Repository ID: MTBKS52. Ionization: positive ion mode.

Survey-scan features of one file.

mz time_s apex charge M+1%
201.010 262 5.1e0 - -
197.078 263 2.8e1 - -
577.162 263 1.3e1 - -
780.188 263 1.3e1 - -
102.093 263 8.1e0 - -
617.332 263 3.0e0 - -
365.144 263 8.1e0 - -
140.959 264 4.1e0 - -
657.170 265 2.1e1 1 57
801.189 265 2.0e1 - -
785.197 265 1.4e1 - -
609.306 265 5.1e0 - -
177.065 266 7.4e0 - -
110.023 267 1.0e1 - -
579.179 267 3.2e1 - -
577.152 267 1.6e1 - -
113.018 268 4.4e0 - -
145.930 269 1.3e1 - -
102.015 269 5.6e0 - -
801.220 269 2.4e1 - -
496.211 269 1.3e1 - -
111.982 269 1.3e1 - -
483.249 270 2.3e1 - -
736.748 270 1.7e1 3 112
110.019 270 1.4e1 - -
141.966 271 3.8e1 - -
115.966 271 1.3e1 - -
235.184 271 1.1e1 - -
653.131 271 3.6e1 - -
154.987 271 1.6e1 - -
597.169 271 1.3e1 - -
567.176 271 6.1e0 - -
143.961 272 8.1e0 - -
124.958 272 4.1e0 - -
153.012 272 4.1e0 - -
279.169 272 3.8e1 - -
154.992 272 1.7e1 - -
577.164 273 1.5e1 - -
158.000 273 1.4e1 - -
100.508 273 9.1e0 - -
111.522 273 4.1e0 - -
159.967 273 1.2e1 - -
111.987 274 1.6e1 - -
115.962 274 1.1e1 - -
756.327 275 6.8e0 - -
137.984 275 5.1e0 - -
102.011 275 5.1e0 - -
788.216 276 2.9e1 - -
169.979 276 1.6e1 - -
112.961 276 1.5e1 - -
302.210 276 1.6e1 - -
565.164 277 1.0e1 - -
156.971 277 1.0e1 - -
112.016 277 2.2e1 - -
110.523 278 4.1e0 - -
591.116 279 7.3e0 - -
107.075 279 5.1e0 - -
543.202 279 2.1e1 - -
158.006 279 1.7e1 - -
193.089 279 1.3e1 - -
788.204 280 3.5e1 - -
559.180 280 7.8e0 - -
609.189 280 3.3e1 - -
111.520 280 1.0e1 - -
115.967 283 1.4e1 - -
557.173 283 2.2e1 - -
159.961 285 1.0e1 - -
185.975 285 4.1e0 - -
100.508 285 1.2e1 - -
102.011 285 6.1e0 - -
625.190 286 2.0e1 - -
344.258 286 1.2e1 - -
208.954 286 5.7e0 - -
343.113 287 3.0e0 - -
577.165 287 3.0e1 - -
285.163 287 1.0e1 - -
149.954 288 9.1e0 - -
130.007 288 7.1e0 - -
143.961 288 1.3e1 - -
169.978 288 1.3e1 - -
102.091 289 6.1e0 - -
125.975 289 5.1e0 - -
137.964 289 4.1e0 - -
111.988 289 1.8e1 - -
596.175 289 1.1e1 - -
102.096 289 8.1e0 - -
143.043 289 4.1e0 - -
112.020 290 1.5e1 - -
843.136 290 6.1e0 - -
794.121 291 3.7e1 - -
812.666 291 2.8e1 - -
147.049 291 2.7e1 - -
1625.326 291 2.2e1 - -
834.222 291 8.9e0 - -
678.096 291 3.4e1 - -
177.055 291 3.4e1 - -
398.070 291 1.7e1 - -
1572.422 291 1.7e1 - -
857.159 291 1.3e1 - -
797.669 292 3.1e1 2 106
1595.327 292 2.8e1 - -
770.862 292 2.2e1 - -
799.174 292 2.0e1 - -
809.158 292 2.4e1 - -
824.628 292 1.4e1 - -
117.963 292 6.2e0 - -
649.088 293 2.5e1 - -
171.996 293 9.1e0 - -
793.206 293 3.3e1 - -
770.215 293 1.5e1 - -
158.007 294 1.4e1 - -
117.947 294 6.1e0 - -
463.131 295 2.0e1 - -
594.275 296 1.2e1 - -
626.278 296 5.7e0 - -
137.989 297 4.1e0 - -
273.172 297 2.3e1 - -
111.984 297 2.3e1 - -
117.934 298 7.1e0 - -
356.119 298 5.1e0 - -
671.198 299 2.6e1 - -
169.982 299 1.6e1 - -
145.934 299 1.4e1 - -
112.018 300 2.9e1 - -
624.288 301 1.3e1 - -
102.095 301 1.3e1 - -
156.967 301 1.1e1 - -
142.975 301 6.1e0 - -
701.187 302 2.0e1 - -
331.088 303 2.0e1 - -
171.995 303 1.7e1 - -
110.018 303 1.2e1 - -
154.995 303 1.8e1 - -
596.166 305 1.1e1 - -
127.034 305 1.4e1 - -
102.019 305 1.3e1 - -
113.013 305 5.1e0 - -
509.134 306 2.7e1 - -
102.092 306 8.1e0 - -
112.964 306 1.2e1 - -
594.267 307 2.8e1 - -
158.007 307 1.6e1 - -
641.201 307 6.1e0 - -
143.959 307 1.0e1 - -
552.263 308 1.5e1 - -
186.963 308 3.4e1 - -
802.237 308 2.7e1 - -
770.215 308 5.1e0 - -
159.966 309 1.2e1 - -
393.220 309 8.1e0 - -
117.935 309 7.3e0 - -
111.984 309 1.9e1 - -
169.987 309 1.2e1 - -
793.186 309 4.1e0 - -
156.973 310 1.4e1 - -
145.930 310 1.2e1 - -
258.886 311 7.1e0 - -
114.972 311 9.3e0 - -
187.953 312 4.1e0 - -
102.020 312 9.1e0 - -
111.521 312 5.1e0 - -
112.958 313 1.3e1 - -
172.000 313 1.1e1 - -
112.017 313 2.2e1 - -
110.020 313 1.6e1 - -
451.170 313 4.2e0 - -
263.978 314 1.9e1 - -
452.008 314 1.0e1 - -
130.007 314 7.1e0 - -
113.018 314 5.1e0 - -
143.963 316 1.2e1 - -
139.992 316 1.2e1 - -
546.044 317 1.7e1 - -
525.132 318 2.8e1 - -
590.078 318 2.7e1 - -
757.203 318 2.4e1 - -
522.243 318 2.3e1 - -
401.155 318 1.2e1 - -
629.108 318 1.0e1 - -
792.100 318 7.6e0 - -
633.082 318 3.1e1 - -
593.065 319 2.0e1 - -
956.269 319 1.1e1 - -
201.009 319 6.6e0 - -
100.511 320 1.6e1 - -
117.946 321 9.5e0 - -
129.953 321 7.1e0 - -
115.964 322 1.4e1 - -
521.251 323 1.3e1 - -
139.984 323 1.0e1 - -
801.293 323 4.1e0 - -
167.985 323 4.1e0 - -
772.210 323 6.1e0 - -
111.516 323 5.1e0 - -
241.888 324 7.1e0 - -
522.232 324 5.1e0 - -
1095.370 324 2.0e0 - -
111.521 325 9.1e0 - -
102.095 325 9.0e0 - -
169.980 325 1.5e1 - -
